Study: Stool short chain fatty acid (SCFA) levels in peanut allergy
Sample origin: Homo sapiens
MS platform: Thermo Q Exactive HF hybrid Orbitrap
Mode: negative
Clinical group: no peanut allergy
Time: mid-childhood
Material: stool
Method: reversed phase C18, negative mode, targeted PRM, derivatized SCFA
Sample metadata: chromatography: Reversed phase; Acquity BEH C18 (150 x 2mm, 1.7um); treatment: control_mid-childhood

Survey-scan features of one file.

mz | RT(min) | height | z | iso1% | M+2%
271.014 | 5.75 | 1.8e4 | - | - | -
360.132 | 5.75 | 1.8e4 | - | - | -
443.866 | 5.75 | 1.6e4 | - | - | -
155.873 | 5.75 | 1.6e4 | - | - | -
300.977 | 5.75 | 1.6e4 | - | - | -
333.898 | 5.75 | 1.3e4 | - | - | -
167.034 | 5.75 | 1.3e4 | - | - | -
309.871 | 5.75 | 1.3e4 | - | - | -
286.913 | 5.75 | 1.3e4 | - | - | -
196.344 | 5.75 | 1.2e4 | - | - | -
305.994 | 5.76 | 2.1e4 | - | - | -
320.919 | 5.76 | 1.9e4 | - | - | -
188.933 | 5.76 | 1.4e4 | - | - | -
172.929 | 5.76 | 1.2e4 | - | - | -
171.931 | 5.76 | 1.4e4 | - | - | -
266.067 | 5.76 | 1.1e4 | - | - | -
347.085 | 5.77 | 1.8e4 | - | - | -
278.090 | 5.77 | 1.2e4 | - | - | -
271.021 | 5.77 | 1.0e4 | - | - | -
328.951 | 5.78 | 1.6e4 | - | - | -
322.063 | 5.78 | 2.4e4 | - | - | -
164.046 | 5.78 | 1.8e4 | - | - | -
402.025 | 5.78 | 1.3e4 | - | - | -
207.051 | 5.78 | 1.2e4 | - | - | -
320.891 | 5.78 | 1.1e4 | - | - | -
154.898 | 5.78 | 8.1e3 | - | - | -
166.907 | 5.78 | 1.9e4 | - | - | -
203.327 | 5.78 | 1.4e4 | - | - | -
209.921 | 5.78 | 1.3e4 | - | - | -
159.938 | 5.78 | 1.1e4 | - | - | -
184.918 | 5.79 | 1.9e4 | - | - | -
454.258 | 5.79 | 1.9e4 | - | - | -
283.947 | 5.79 | 1.4e4 | - | - | -
154.990 | 5.79 | 1.1e4 | - | - | -
309.880 | 5.79 | 1.1e4 | - | - | -
352.873 | 5.79 | 1.1e4 | - | - | -
217.013 | 5.79 | 6.5e3 | - | - | -
200.166 | 5.79 | 1.4e4 | - | - | -
171.946 | 5.79 | 1.2e4 | - | - | -
289.937 | 5.79 | 9.4e3 | - | - | -
189.870 | 5.80 | 1.7e4 | - | - | -
221.903 | 5.80 | 1.4e4 | - | - | -
179.841 | 5.80 | 1.1e4 | - | - | -
275.907 | 5.80 | 9.9e3 | - | - | -
163.846 | 5.80 | 9.8e3 | - | - | -
174.996 | 5.80 | 9.5e3 | - | - | -
198.885 | 5.80 | 9.4e3 | - | - | -
172.929 | 5.80 | 8.4e3 | - | - | -
157.086 | 5.80 | 7.7e3 | - | - | -
182.900 | 5.80 | 2.5e4 | - | - | -
220.062 | 5.80 | 1.1e4 | - | - | -
168.905 | 5.80 | 9.6e3 | - | - | -
157.050 | 5.80 | 9.5e3 | - | - | -
222.899 | 5.80 | 8.1e3 | - | - | -
171.019 | 5.80 | 7.0e3 | - | - | -
250.145 | 5.81 | 1.5e4 | - | - | -
291.865 | 5.81 | 1.1e4 | - | - | -
221.004 | 5.81 | 7.3e3 | - | - | -
341.906 | 5.81 | 5.7e3 | - | - | -
225.916 | 5.81 | 1.9e4 | - | - | -
401.171 | 5.81 | 1.5e4 | - | - | -
152.978 | 5.81 | 7.9e3 | - | - | -
283.955 | 5.81 | 7.8e3 | - | - | -
200.919 | 5.81 | 7.7e3 | - | - | -
161.045 | 5.81 | 7.1e3 | - | - | -
379.822 | 5.81 | 5.5e3 | - | - | -
236.759 | 5.82 | 1.2e4 | - | - | -
307.875 | 5.82 | 1.1e4 | - | - | -
272.899 | 5.82 | 1.0e4 | - | - | -
185.081 | 5.82 | 8.5e3 | - | - | -
211.061 | 5.82 | 1.2e4 | - | - | -
332.933 | 5.82 | 6.9e3 | - | - | -
332.922 | 5.82 | 6.2e3 | - | - | -
197.940 | 5.82 | 6.2e3 | - | - | -
191.931 | 5.82 | 6.1e3 | - | - | -
165.055 | 5.82 | 1.7e4 | - | - | -
288.937 | 5.82 | 8.1e3 | - | - | -
253.011 | 5.82 | 5.8e3 | - | - | -
235.861 | 5.83 | 2.0e4 | - | - | -
154.995 | 5.83 | 1.5e4 | - | - | -
370.887 | 5.83 | 6.0e3 | - | - | -
263.104 | 5.83 | 5.9e3 | - | - | -
197.126 | 5.83 | 1.9e4 | - | - | -
277.095 | 5.83 | 1.4e4 | - | - | -
194.106 | 5.83 | 1.4e4 | - | - | -
272.921 | 5.83 | 6.6e3 | - | - | -
287.913 | 5.83 | 6.0e3 | - | - | -
186.914 | 5.83 | 5.3e3 | - | - | -
250.047 | 5.84 | 1.9e4 | - | - | -
282.074 | 5.84 | 1.4e4 | - | - | -
320.904 | 5.84 | 7.9e3 | - | - | -
230.900 | 5.84 | 6.6e3 | - | - | -
192.890 | 5.84 | 1.2e4 | - | - | -
207.984 | 5.84 | 7.6e3 | - | - | -
200.933 | 5.84 | 5.1e3 | - | - | -
265.887 | 5.85 | 1.0e4 | - | - | -
206.840 | 5.85 | 9.8e3 | - | - | -
196.941 | 5.85 | 6.3e3 | - | - | -
325.863 | 5.86 | 1.4e4 | - | - | -
324.859 | 5.86 | 1.3e4 | - | - | -
217.884 | 5.86 | 8.1e3 | - | - | -
355.863 | 5.86 | 6.3e3 | - | - | -
211.003 | 5.86 | 5.5e3 | - | - | -
253.861 | 5.87 | 2.6e4 | - | - | -
164.836 | 5.87 | 6.9e3 | - | - | -
161.849 | 5.87 | 6.6e3 | - | - | -
345.865 | 5.87 | 6.4e3 | - | - | -
219.931 | 5.87 | 6.4e3 | - | - | -
258.819 | 5.87 | 6.3e3 | - | - | -
202.997 | 5.87 | 5.3e3 | - | - | -
197.057 | 5.87 | 9.3e3 | - | - | -
346.124 | 5.87 | 8.0e3 | - | - | -
219.845 | 5.88 | 1.4e4 | - | - | -
207.984 | 5.88 | 8.6e3 | - | - | -
351.095 | 5.89 | 1.0e4 | - | - | -
252.099 | 5.89 | 1.0e4 | - | - | -
174.828 | 5.89 | 6.4e3 | - | - | -
227.913 | 5.89 | 5.7e3 | - | - | -
264.890 | 5.89 | 5.4e3 | - | - | -
198.885 | 5.89 | 5.4e3 | - | - | -
203.844 | 5.89 | 2.4e4 | - | - | -
235.990 | 5.89 | 1.9e4 | - | - | -
194.855 | 5.89 | 7.6e3 | - | - | -
305.090 | 5.89 | 7.5e3 | - | - | -
174.997 | 5.89 | 7.5e3 | - | - | -
231.871 | 5.89 | 5.4e3 | - | - | -
191.931 | 5.89 | 5.4e3 | - | - | -
177.844 | 5.90 | 1.2e4 | - | - | -
172.831 | 5.90 | 6.0e3 | - | - | -
273.924 | 5.90 | 5.3e3 | - | - | -
242.875 | 5.90 | 6.1e3 | - | - | -
293.885 | 5.90 | 2.0e4 | - | - | -
211.831 | 5.91 | 1.3e4 | - | - | -
317.946 | 5.91 | 1.1e4 | - | - | -
252.997 | 5.91 | 6.7e3 | - | - | -
217.013 | 5.91 | 5.4e3 | - | - | -
213.887 | 5.91 | 5.8e3 | - | - | -
169.050 | 5.91 | 5.6e3 | - | - | -
269.926 | 5.92 | 7.6e3 | - | - | -
184.025 | 5.92 | 5.3e3 | - | - | -
236.887 | 5.92 | 5.5e3 | - | - | -
168.836 | 5.93 | 2.1e4 | - | - | -
311.875 | 5.93 | 7.6e3 | - | - | -
363.870 | 5.93 | 5.7e3 | - | - | -
318.875 | 5.93 | 5.3e3 | - | - | -
215.887 | 5.94 | 1.1e4 | - | - | -
175.826 | 5.94 | 5.1e3 | - | - | -
267.909 | 5.94 | 1.1e4 | - | - | -
307.857 | 5.94 | 7.7e3 | - | - | -
268.058 | 5.95 | 9.0e3 | - | - | -
189.132 | 5.95 | 8.5e3 | - | - | -
296.053 | 5.95 | 6.0e3 | - | - | -
235.990 | 5.96 | 1.8e4 | - | - | -
354.070 | 5.96 | 1.3e4 | - | - | -
327.051 | 5.96 | 9.5e3 | - | - | -
207.984 | 5.96 | 8.4e3 | - | - | -
266.851 | 5.96 | 5.4e3 | - | - | -
250.047 | 5.96 | 2.1e4 | - | - | -
259.897 | 5.96 | 7.1e3 | - | - | -
309.914 | 5.97 | 5.7e3 | - | - | -
291.875 | 5.97 | 5.1e3 | - | - | -
197.043 | 5.97 | 5.1e3 | - | - | -
216.869 | 5.97 | 6.3e3 | - | - | -
262.893 | 5.97 | 6.0e3 | - | - | -
243.926 | 5.98 | 5.6e3 | - | - | -
161.902 | 5.98 | 5.6e3 | - | - | -
342.825 | 5.99 | 1.1e4 | - | - | -
174.998 | 5.99 | 6.9e3 | - | - | -
182.896 | 5.99 | 6.0e3 | - | - | -
211.003 | 5.99 | 5.4e3 | - | - | -
290.992 | 5.99 | 5.1e3 | - | - | -
251.822 | 5.99 | 8.6e3 | - | - | -
201.802 | 5.99 | 7.5e3 | - | - | -
161.913 | 5.99 | 6.5e3 | - | - | -
212.911 | 5.99 | 6.5e3 | - | - | -
263.856 | 5.99 | 5.7e3 | - | - | -
166.022 | 5.99 | 5.6e3 | - | - | -
253.827 | 6.00 | 7.8e3 | - | - | -
216.872 | 6.00 | 5.5e3 | - | - | -
199.936 | 6.00 | 5.2e3 | - | - | -
255.858 | 6.00 | 1.1e4 | - | - | -
184.897 | 6.00 | 7.2e3 | - | - | -
281.026 | 6.00 | 6.0e3 | - | - | -
174.828 | 6.00 | 5.4e3 | - | - | -
221.842 | 6.01 | 9.8e3 | - | - | -
235.990 | 6.01 | 1.8e4 | - | - | -
321.102 | 6.01 | 9.0e3 | - | - | -
259.856 | 6.01 | 7.1e3 | - | - | -
360.132 | 6.01 | 6.4e3 | - | - | -
341.906 | 6.01 | 5.2e3 | - | - | -
307.917 | 6.01 | 7.6e3 | - | - | -
174.996 | 6.01 | 7.4e3 | - | - | -
181.937 | 6.01 | 6.1e3 | - | - | -
222.916 | 6.01 | 5.3e3 | - | - | -
186.934 | 6.01 | 5.1e3 | - | - | -
320.066 | 6.02 | 7.0e3 | - | - | -
295.882 | 6.02 | 6.1e3 | - | - | -
231.871 | 6.02 | 5.5e3 | - | - | -
151.039 | 6.03 | 1.3e4 | - | - | -
304.918 | 6.03 | 9.7e3 | - | - | -
